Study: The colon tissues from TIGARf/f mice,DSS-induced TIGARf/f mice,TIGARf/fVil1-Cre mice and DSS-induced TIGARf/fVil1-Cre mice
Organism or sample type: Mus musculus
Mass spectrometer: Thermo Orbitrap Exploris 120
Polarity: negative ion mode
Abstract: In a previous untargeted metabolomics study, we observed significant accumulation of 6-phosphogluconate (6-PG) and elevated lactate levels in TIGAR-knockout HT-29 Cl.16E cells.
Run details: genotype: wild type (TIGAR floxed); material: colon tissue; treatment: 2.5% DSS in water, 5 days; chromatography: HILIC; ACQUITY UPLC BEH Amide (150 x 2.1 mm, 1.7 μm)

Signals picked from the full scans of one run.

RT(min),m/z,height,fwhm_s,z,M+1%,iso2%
1.37,239.1652,2.6e5,2,-,-,-
1.37,161.9136,2.1e5,5,-,-,-
1.37,239.0597,2.0e5,13,-,-,-
1.37,765.4697,1.9e5,1,-,-,-
1.37,789.4690,1.8e5,2,-,-,-
1.37,490.3570,1.5e5,1,-,-,-
1.37,904.4911,1.5e5,2,-,-,-
1.37,881.4971,1.5e5,2,-,-,-
1.37,285.2071,1.3e5,3,-,-,-
1.37,398.2331,1.3e5,5,-,-,-
1.38,85.5010,9.5e5,2,-,-,-
1.38,361.1991,8.0e5,1,-,-,-
1.38,745.4996,8.0e5,1,-,-,-
1.38,273.1344,7.6e5,1,-,-,-
1.38,462.3258,6.3e5,1,-,-,-
1.38,249.1495,6.2e5,8,-,-,-
1.38,723.4868,6.0e5,1,-,-,-
1.38,653.5146,5.9e5,1,1,48,-
1.38,670.5053,4.8e5,1,-,-,-
1.38,222.0021,4.3e5,1,-,-,-
1.38,85.6124,4.1e5,2,-,-,-
1.38,853.5191,3.9e5,2,1,39,-
1.38,85.7249,3.8e5,1,-,-,-
1.38,447.3611,3.5e5,2,-,-,-
1.38,253.1081,3.4e5,2,-,-,-
1.38,381.3370,3.4e5,1,-,-,-
1.38,460.3099,3.2e5,1,-,-,-
1.38,183.1390,3.0e5,2,-,-,-
1.38,741.4697,2.7e5,1,-,-,-
1.38,902.4764,2.6e5,2,-,-,-
1.38,261.1861,2.3e5,1,-,-,-
1.38,251.1286,2.1e5,3,-,-,-
1.38,85.8364,2.0e5,1,-,-,-
1.38,133.0506,1.9e5,2,-,-,-
1.38,257.2122,1.9e5,1,-,-,-
1.38,981.5070,1.5e5,2,1,67,-
1.38,741.5079,1.4e5,3,-,-,-
1.38,851.5051,9.5e5,1,1,46,-
1.38,709.5026,9.1e5,1,1,39,-
1.38,203.0816,4.7e5,2,-,-,-
1.38,233.0965,4.4e5,1,-,-,-
1.38,613.4842,4.3e5,1,-,-,-
1.38,180.0313,4.2e5,2,-,-,-
1.38,567.3667,4.2e5,1,-,-,-
1.38,313.1812,4.0e5,1,-,-,-
1.38,267.1966,3.8e5,3,-,-,-
1.38,518.3221,3.7e5,1,-,-,-
1.38,335.2228,3.3e5,3,-,-,-
1.38,716.4458,3.0e5,1,-,-,-
1.38,351.2152,2.6e5,1,-,-,-
1.38,854.4779,2.3e5,1,-,-,-
1.38,397.2220,2.2e5,15,-,-,-
1.38,199.1338,2.1e5,2,-,-,-
1.38,355.3212,2.1e5,1,-,-,-
1.38,251.1653,1.8e5,2,-,-,-
1.38,531.3217,1.8e5,1,-,-,-
1.38,533.3484,1.6e5,1,-,-,-
1.38,172.0404,1.5e5,4,-,-,-
1.38,379.3212,1.4e5,1,-,-,-
1.39,149.0609,6.8e5,1,-,-,-
1.39,311.1505,6.3e5,1,-,-,-
1.39,257.1395,5.8e5,2,-,-,-
1.39,774.5042,4.5e5,1,1,45,-
1.39,750.5049,4.4e5,1,-,-,-
1.39,327.2906,4.3e5,1,-,-,-
1.39,776.5231,3.8e5,1,-,-,-
1.39,406.2627,3.5e5,1,-,-,-
1.39,311.2227,3.5e5,2,-,-,-
1.39,597.3509,3.0e5,1,-,-,-
1.39,225.1496,2.3e5,3,-,-,-
1.39,183.1027,2.2e5,1,-,-,-
1.39,800.5235,2.1e5,1,-,-,-
1.39,332.1742,2.0e5,2,-,-,-
1.39,353.3055,1.8e5,1,-,-,-
1.39,344.2070,1.8e5,1,-,-,-
1.39,285.1345,1.4e5,3,-,-,-
1.39,210.1580,1.4e5,6,-,-,-
1.39,265.1807,1.4e5,2,-,-,-
1.39,359.2224,1.3e5,5,-,-,-
1.39,347.2586,9.5e5,1,-,-,-
1.39,313.2384,6.9e5,2,-,-,-
1.39,153.9816,6.0e5,4,-,-,-
1.39,790.5084,4.9e5,4,-,-,-
1.39,321.2436,4.0e5,2,-,-,-
1.39,547.3278,4.0e5,1,-,-,-
1.39,361.2381,3.6e5,2,-,-,-
1.39,80.9652,3.1e5,5,-,-,-
1.39,321.2200,2.8e5,1,-,-,-
1.39,804.5160,2.8e5,1,-,-,-
1.39,99.0088,2.6e5,1,-,-,-
1.39,341.2689,2.2e5,1,-,-,-
1.39,373.2591,2.1e5,1,-,-,-
1.39,325.2751,2.0e5,1,-,-,-
1.39,285.2435,1.4e5,1,-,-,-
1.40,190.0509,8.3e5,2,-,-,-
1.40,764.5520,7.6e5,1,1,42,-
1.40,277.1440,6.6e5,2,1,19,-
1.40,429.3007,4.3e5,1,-,-,-
1.40,407.2435,4.0e5,1,-,-,-
1.40,253.1810,3.0e5,1,-,-,-
1.40,81.8361,3.0e5,1,-,-,-
1.40,760.5198,2.5e5,2,-,-,-
1.40,93.0207,2.5e5,141,-,-,-
1.40,766.5096,2.3e5,5,-,-,-
1.40,323.2593,2.2e5,1,-,-,-
1.40,243.1965,2.0e5,2,-,-,-
1.40,159.0564,1.8e5,1,-,-,-
1.40,345.2428,1.6e5,1,-,-,-
1.40,571.3516,1.5e5,1,-,-,-
1.40,263.1651,1.5e5,1,-,-,-
1.40,81.9476,1.2e5,1,-,-,-
1.40,807.5181,7.8e5,2,1,47,-
1.40,783.5178,5.5e5,2,1,42,20
1.40,722.5036,5.1e5,1,1,51,-
1.40,423.2384,2.9e5,1,-,-,-
1.40,883.5341,1.9e5,1,-,-,-
1.40,567.2839,1.8e5,1,-,-,-
1.40,530.3199,1.5e5,1,-,-,-
1.41,274.0833,4.2e5,1,-,-,-
1.41,451.1646,2.5e5,2,-,-,-
1.41,609.3404,1.9e5,2,-,-,-
1.41,219.0774,1.9e5,4,-,-,-
1.41,358.1630,1.4e5,3,-,-,-
1.41,457.1819,9.7e5,2,1,23,-
1.41,223.0200,6.5e5,6,-,-,-
1.41,387.0256,6.1e5,2,-,-,-
1.41,539.1854,4.5e5,2,1,21,-
1.41,381.0086,3.2e5,6,-,-,-
1.41,391.1525,2.9e5,3,-,-,-
1.41,116.0353,2.3e5,1,-,-,-
1.41,117.0193,2.2e5,2,-,-,-
1.41,621.1884,1.6e5,1,-,-,-
1.41,335.1477,1.5e5,6,-,-,-
1.41,402.9996,1.4e5,5,-,-,-
1.42,305.0231,9.0e5,6,1,12,-
1.42,299.0061,7.0e5,6,-,-,-
1.42,95.0251,5.5e5,1,-,-,-
1.42,469.0291,2.6e5,3,-,-,-
1.42,463.0119,2.3e5,5,-,-,-
1.42,174.0231,2.0e5,3,-,-,-
1.42,390.0002,1.5e5,6,-,-,-
1.42,551.0321,1.4e5,2,-,-,-
1.42,533.1681,1.3e5,2,-,-,-
1.42,297.1344,4.1e5,1,-,-,-
1.42,189.0670,2.9e5,2,-,-,-
1.42,427.1972,2.2e5,3,-,-,-
1.42,259.1089,2.1e5,1,-,-,-
1.42,460.1559,1.9e5,3,-,-,-
1.42,587.3598,1.7e5,2,-,-,-
1.42,316.9787,1.3e5,7,-,-,-
1.42,463.1306,1.3e5,3,-,-,-
1.43,220.1467,7.2e5,3,-,-,-
1.43,116.9725,2.9e5,5,-,-,-
1.43,256.0286,2.9e5,4,-,-,-
1.43,124.0016,2.2e5,8,-,-,-
1.43,394.1268,1.6e5,3,-,-,-
1.43,180.0163,8.8e5,4,1,6,-
1.43,232.0251,4.6e5,11,1,16,-
1.43,172.9579,3.6e5,1,-,-,-
1.43,612.3176,3.0e5,3,1,38,-
1.43,356.1708,2.8e5,3,-,-,-
1.43,170.8332,2.4e5,7,-,-,-
1.43,232.9246,2.2e5,2,-,-,-
1.43,154.9473,2.2e5,2,-,-,-
1.43,276.9433,1.9e5,1,-,-,-
1.43,254.9609,1.6e5,1,-,-,-
1.43,336.9098,1.5e5,2,-,-,-
1.44,119.9470,4.8e5,5,-,-,-
1.44,119.0170,4.7e5,92,-,-,-
1.44,249.0187,1.9e5,2,-,-,-
1.44,168.8362,1.7e5,7,-,-,-
1.44,358.9456,1.6e5,4,-,-,-
1.44,314.9279,1.6e5,2,-,-,-
1.44,118.9809,1.5e5,2,-,-,-
1.44,121.9441,1.5e5,5,-,-,-
1.44,185.0356,1.3e5,9,-,-,-
1.44,112.9856,5.1e5,14,-,-,-
1.44,283.0285,1.4e5,5,-,-,-
1.45,182.0459,2.1e5,3,-,-,-
1.45,110.9580,1.5e5,3,-,-,-
1.45,317.9764,1.4e5,6,-,-,-
1.45,110.9758,5.5e5,3,-,-,-
1.45,229.0618,2.8e5,3,-,-,-
1.46,425.2550,1.8e5,3,-,-,-
1.46,326.0507,5.9e5,3,1,13,-
1.46,405.0787,3.6e5,3,1,21,-
1.46,299.0318,2.2e5,2,-,-,-
1.46,225.1108,1.8e5,4,-,-,-
1.46,114.0197,1.7e5,2,-,-,-
1.46,172.8304,1.4e5,7,-,-,-
1.46,399.0617,1.3e5,3,-,-,-
1.47,487.0823,1.5e5,2,-,-,-
1.47,298.0239,1.3e5,2,-,-,-
1.48,87.0087,1.1e6,4,-,-,-
1.48,115.0401,4.9e5,3,-,-,-
1.48,71.0139,3.5e5,9,-,-,-
1.48,133.0506,1.5e5,3,-,-,-
1.48,97.0295,4.4e5,3,-,-,-
1.48,598.4186,3.4e5,3,1,36,-
1.48,595.4443,1.7e5,2,-,-,-
1.49,374.8794,1.3e5,3,-,-,-
1.49,175.0513,3.6e5,3,-,-,-
1.49,279.1966,3.1e5,3,1,25,-
1.49,137.0245,2.4e5,3,-,-,-
1.49,239.0310,1.3e5,3,-,-,-
1.51,217.8782,5.2e5,9,-,-,-
1.51,240.9248,4.0e5,4,-,-,-
1.51,518.8241,3.2e5,4,-,-,-
1.51,688.7790,3.1e5,4,-,-,-
1.51,480.8591,1.9e5,3,-,-,-
1.51,242.9203,1.6e5,3,-,-,-
1.51,417.8722,6.3e5,4,-,-,-
1.51,152.9114,5.8e5,3,-,-,-
1.51,197.9064,4.9e5,4,-,-,-
1.51,224.8711,3.5e5,3,-,-,-
1.51,603.8017,3.2e5,3,-,-,-
1.51,757.7829,3.1e5,4,-,-,-
1.51,219.8753,1.9e5,8,-,-,-
1.51,206.9746,1.7e5,4,-,-,-
1.51,627.4992,1.5e5,3,1,41,-
1.51,200.0135,1.3e5,3,-,-,-
1.52,486.8760,7.7e5,4,-,-,-
1.52,587.8278,6.6e5,4,-,-,-
1.52,316.9211,6.5e5,4,-,-,-
1.52,571.8538,5.6e5,4,-,-,-
1.52,222.9521,5.1e5,6,-,-,-
1.52,249.8920,4.9e5,3,-,-,-
1.52,161.9136,4.3e5,4,-,-,-
1.52,222.8742,3.5e5,3,-,-,-
1.52,240.9021,3.2e5,3,-,-,-
1.52,656.8315,3.1e5,3,-,-,-
1.52,773.7567,2.3e5,4,-,-,-
1.52,201.9061,2.2e5,7,-,-,-
1.52,199.9018,2.0e5,4,-,-,-
1.52,162.9399,1.9e5,4,-,-,-
1.52,106.9184,1.7e5,3,-,-,-
1.52,332.8952,1.6e5,4,-,-,-
1.52,226.8694,1.6e5,3,-,-,-
1.52,502.8500,7.2e5,4,-,-,-
1.52,672.8055,4.4e5,4,-,-,-
1.52,842.7602,2.2e5,3,-,-,-
1.52,375.2898,1.9e5,6,-,-,-
1.52,741.8090,1.8e5,4,-,-,-
1.52,247.8991,1.7e5,4,-,-,-
1.52,433.8461,1.6e5,4,-,-,-
1.52,704.7530,1.4e5,3,-,-,-
1.53,193.0367,4.7e5,4,-,-,-
1.53,858.7341,1.7e5,3,-,-,-
1.53,241.9227,1.6e5,4,-,-,-
1.53,156.9635,2.3e5,3,-,-,-
1.53,151.0262,1.8e5,4,-,-,-
1.53,115.9208,1.3e5,4,-,-,-
1.54,269.2122,1.8e5,9,-,-,-
1.55,231.0411,3.7e5,21,-,-,-
1.56,433.3450,2.4e5,4,1,35,-
1.57,129.0921,2.6e5,3,-,-,-
1.57,205.0618,1.9e5,5,-,-,-
1.57,201.1132,3.1e5,4,-,-,-
1.57,199.1339,1.3e5,5,-,-,-
1.58,348.2749,1.0e6,4,1,21,-
1.58,125.0972,1.7e5,4,-,-,-
1.58,289.0830,2.7e5,4,-,-,-
1.58,771.5172,1.8e5,9,1,48,-
1.58,173.0356,1.3e5,20,-,-,-
1.59,171.0121,5.2e5,3,1,10,-
1.59,265.1809,1.6e5,5,-,-,-
1.59,165.0054,1.4e5,3,-,-,-
1.59,785.1720,2.3e5,8,-,-,-
1.60,163.0612,1.7e5,12,-,-,-
1.60,285.2071,1.8e5,7,-,-,-
1.61,267.1966,2.2e5,4,-,-,-
1.61,334.2107,1.4e5,4,-,-,-
1.61,315.1967,3.8e5,4,1,26,-
1.61,255.1238,1.7e5,9,-,-,-
1.62,333.2072,5.5e5,4,-,-,-
1.62,283.1187,4.4e5,15,1,17,-
1.62,415.2100,2.0e5,4,-,-,-
1.62,204.0778,3.7e5,9,-,-,-
1.63,189.0669,1.1e6,3,1,13,-
1.63,297.1344,5.7e5,5,1,12,-
1.63,269.1313,3.4e5,2,1,27,-
1.64,305.0231,7.3e5,31,1,10,-
1.64,228.0449,2.1e5,4,-,-,-
1.64,469.0289,1.9e5,24,-,-,-
1.64,747.5178,4.4e5,8,1,48,-
1.64,387.0256,4.3e5,29,-,-,-
1.64,313.2385,1.4e5,6,-,-,-
1.65,171.0564,9.6e5,4,1,13,-
1.65,211.0360,6.1e5,5,-,-,-
1.65,185.0356,2.3e5,9,-,-,-
1.65,246.0408,1.9e5,5,-,-,-
1.65,187.0513,1.6e5,6,-,-,-
1.65,184.9277,1.9e5,7,-,-,-
1.65,746.5064,1.3e5,8,-,-,-
1.66,457.1818,3.3e5,2,1,27,-
1.66,220.1467,2.3e5,2,-,-,-
1.66,353.2302,1.5e5,5,-,-,-
1.66,391.1525,1.4e5,2,-,-,-
1.67,378.1529,7.0e5,3,1,21,-
1.67,745.5025,2.5e5,8,-,-,-
1.67,351.1332,1.6e5,3,-,-,-
1.67,539.1853,1.3e5,2,-,-,-
1.67,124.0074,1.3e5,5,-,-,-
1.67,315.2540,1.4e5,11,-,-,-
1.67,402.9996,1.2e5,30,-,-,-
1.68,271.2279,8.7e5,5,1,17,-
1.68,206.0108,2.7e5,6,-,-,-
1.68,354.0938,1.3e5,5,-,-,-
1.68,336.0838,6.9e5,7,1,15,-
1.68,373.1012,3.7e5,4,-,-,-
1.69,376.0757,2.3e5,5,-,-,-
1.69,307.9977,1.6e5,34,-,-,-
1.69,323.0762,1.4e5,2,-,-,-
1.70,236.9919,1.4e5,37,-,-,-
1.70,299.2592,2.2e5,3,-,-,-
1.71,229.0618,3.2e5,6,-,-,-
1.71,351.2171,3.1e5,3,1,25,-
1.71,453.3005,1.6e5,5,-,-,-
1.71,333.2072,5.5e5,3,1,26,-
1.72,241.1809,2.5e5,8,1,21,-
1.72,225.9945,2.0e5,40,-,-,-
1.73,115.0765,7.3e5,2,-,-,-
1.73,197.0795,2.6e5,2,-,-,-
1.75,119.9470,4.9e5,17,-,-,-
1.77,187.0976,2.9e5,2,-,-,-
1.77,185.1183,1.9e5,3,-,-,-
1.77,111.0816,1.9e5,2,-,-,-
1.78,221.0060,2.0e5,3,-,-,-
1.78,271.2279,5.8e5,2,1,19,-
1.78,121.9441,1.7e5,58,-,-,-
1.79,351.2173,2.6e5,2,-,-,-
1.79,411.3173,1.5e5,39,-,-,-
1.79,305.0780,6.5e5,13,-,-,-
1.81,189.0343,1.6e5,4,-,-,-
1.81,228.0780,1.8e5,12,-,-,-
1.82,101.0608,2.7e5,18,-,-,-
1.82,297.1345,2.6e5,4,-,-,-
1.83,86.0247,1.0e6,4,-,-,-
1.84,517.2865,1.6e5,4,-,-,-
1.85,86.0247,1.1e6,6,-,-,-
1.85,119.9470,5.1e5,3,-,-,-
1.85,435.3590,1.3e5,42,-,-,-
1.86,239.1653,4.7e5,8,1,17,-
1.86,348.2750,3.3e5,3,1,22,-
1.86,736.5195,3.1e5,4,1,48,-
1.86,243.1965,1.6e5,3,-,-,-
1.88,112.9856,5.0e5,10,-,-,-
1.88,233.0932,4.4e5,5,-,-,-
1.88,160.0615,4.1e5,9,-,-,-
1.88,125.0357,3.9e5,7,-,-,-
1.88,335.1478,2.3e5,5,1,27,-
1.88,209.1547,1.0e6,5,1,17,-
1.88,253.1445,1.0e6,4,1,15,-
1.89,455.3163,2.3e5,7,-,-,-
1.89,171.1027,1.0e6,3,1,8,-
1.89,414.2129,4.4e5,4,1,25,-
1.89,259.0952,3.5e5,2,-,-,-
1.89,270.2075,2.3e5,2,-,-,-
1.90,457.3326,1.7e5,2,-,-,-
1.90,351.2323,1.3e5,43,-,-,-
1.90,675.1332,1.7e5,7,1,38,-
1.91,594.1335,4.5e5,7,-,-,-
1.91,129.0192,2.7e5,1,-,-,-
1.92,561.3126,2.1e5,5,-,-,-
1.94,112.9856,4.6e5,2,-,-,-
1.94,119.9470,4.6e5,5,-,-,-
1.95,167.9794,4.1e5,3,-,-,-
1.95,786.5077,2.6e5,21,-,-,-
1.95,99.0087,2.5e5,2,-,-,-
1.96,112.9856,4.8e5,1,-,-,-
1.96,83.0251,1.4e5,7,-,-,-
1.97,119.9470,4.2e5,3,-,-,-
1.97,85.0295,3.9e5,5,-,-,-
1.97,263.9684,2.0e5,4,-,-,-
1.97,207.0510,8.5e5,4,-,-,-
1.97,147.0299,6.7e5,5,-,-,-
1.97,262.9707,1.8e5,4,-,-,-
1.97,183.0066,3.0e5,5,-,-,-
1.97,99.0088,2.9e5,4,-,-,-
1.98,762.5074,1.7e5,26,-,-,-
1.98,149.9867,6.5e5,3,-,-,-
1.98,119.9760,3.1e5,1,-,-,-
1.98,122.9758,3.1e5,3,-,-,-
1.99,101.0244,4.6e5,2,-,-,-
1.99,605.3391,2.6e5,5,1,26,-
1.99,112.9856,4.9e5,3,-,-,-
1.99,379.2483,1.8e5,4,-,-,-
2.00,71.0138,6.0e5,2,-,-,-
2.00,457.3324,1.4e5,5,1,33,-
2.01,143.9915,1.0e6,67,-,-,-
2.01,119.9470,4.5e5,1,-,-,-
2.01,245.0568,3.1e5,6,1,19,-
2.01,101.0244,1.0e6,3,-,-,-
2.01,89.0244,5.0e5,5,-,-,-
2.01,83.0138,3.9e5,3,-,-,-
2.01,119.0350,1.8e5,4,-,-,-
2.02,73.0295,3.3e5,49,-,-,-
2.03,119.9470,5.0e5,3,-,-,-
2.04,79.9573,5.9e5,2,-,-,-
2.04,239.1653,2.3e5,6,-,-,-
